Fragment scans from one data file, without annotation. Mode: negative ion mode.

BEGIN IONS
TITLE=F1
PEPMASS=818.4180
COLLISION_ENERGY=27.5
61.9870 100
END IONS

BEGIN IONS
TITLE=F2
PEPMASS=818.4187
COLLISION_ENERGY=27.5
61.9871 100
END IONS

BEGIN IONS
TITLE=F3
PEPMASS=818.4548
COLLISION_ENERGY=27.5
61.9870 100
END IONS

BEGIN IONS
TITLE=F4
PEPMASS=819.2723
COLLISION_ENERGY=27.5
93.0334 31
108.0206 86
109.0285 53
137.0235 62
152.0106 81
153.0186 58
160.0156 26
175.0392 21
643.2247 34
819.2705 100
END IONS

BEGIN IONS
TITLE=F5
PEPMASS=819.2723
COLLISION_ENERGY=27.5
93.0334 31
108.0206 86
109.0285 53
137.0235 62
152.0106 81
153.0186 58
160.0156 26
175.0392 21
643.2247 34
819.2705 100
END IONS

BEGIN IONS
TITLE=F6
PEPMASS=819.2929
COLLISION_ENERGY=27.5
59.0126 9
71.0126 10
72.9918 100
89.0232 7
99.0076 12
123.0441 35
135.0442 76
179.0342 67
197.0449 69
819.2922 71
END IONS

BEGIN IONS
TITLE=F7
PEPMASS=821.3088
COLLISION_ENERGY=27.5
59.0125 5
71.0126 5
72.9918 100
123.0441 38
135.0441 71
161.0235 5
179.0341 56
197.0449 60
479.2124 8
821.3083 84
END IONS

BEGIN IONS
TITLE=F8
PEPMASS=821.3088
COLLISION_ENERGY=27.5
59.0125 5
71.0126 5
72.9918 100
123.0441 38
135.0441 71
161.0235 5
179.0341 56
197.0449 60
479.2124 8
821.3083 84
END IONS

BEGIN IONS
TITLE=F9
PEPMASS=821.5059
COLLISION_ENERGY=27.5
195.1383 9
197.1178 19
223.1334 6
253.0927 27
275.2013 6
291.1970 16
293.2123 100
294.2154 10
309.2072 56
310.2103 5
END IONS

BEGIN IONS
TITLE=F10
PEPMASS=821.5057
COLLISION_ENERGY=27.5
111.0804 6
195.1384 7
197.1177 32
211.1333 6
223.1335 6
253.0927 29
291.1967 11
293.2122 100
294.2154 12
309.2070 53
END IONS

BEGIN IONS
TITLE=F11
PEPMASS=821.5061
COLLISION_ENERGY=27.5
61.9870 10
171.1016 5
195.1382 9
211.1334 62
223.1335 6
253.0926 20
275.2019 7
291.1967 43
293.2123 100
294.2159 10
END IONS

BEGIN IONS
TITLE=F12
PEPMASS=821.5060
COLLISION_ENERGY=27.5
59.0125 11
71.0125 10
195.1384 14
253.0926 22
277.2171 10
291.1966 100
293.2122 98
294.2155 12
295.2275 10
309.2074 11
END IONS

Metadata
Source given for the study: Catalpa ovata
Instrument: Q Exactive
Project: Reference metabolome of Catalpa ovata, several tissues, redundant spectra removed
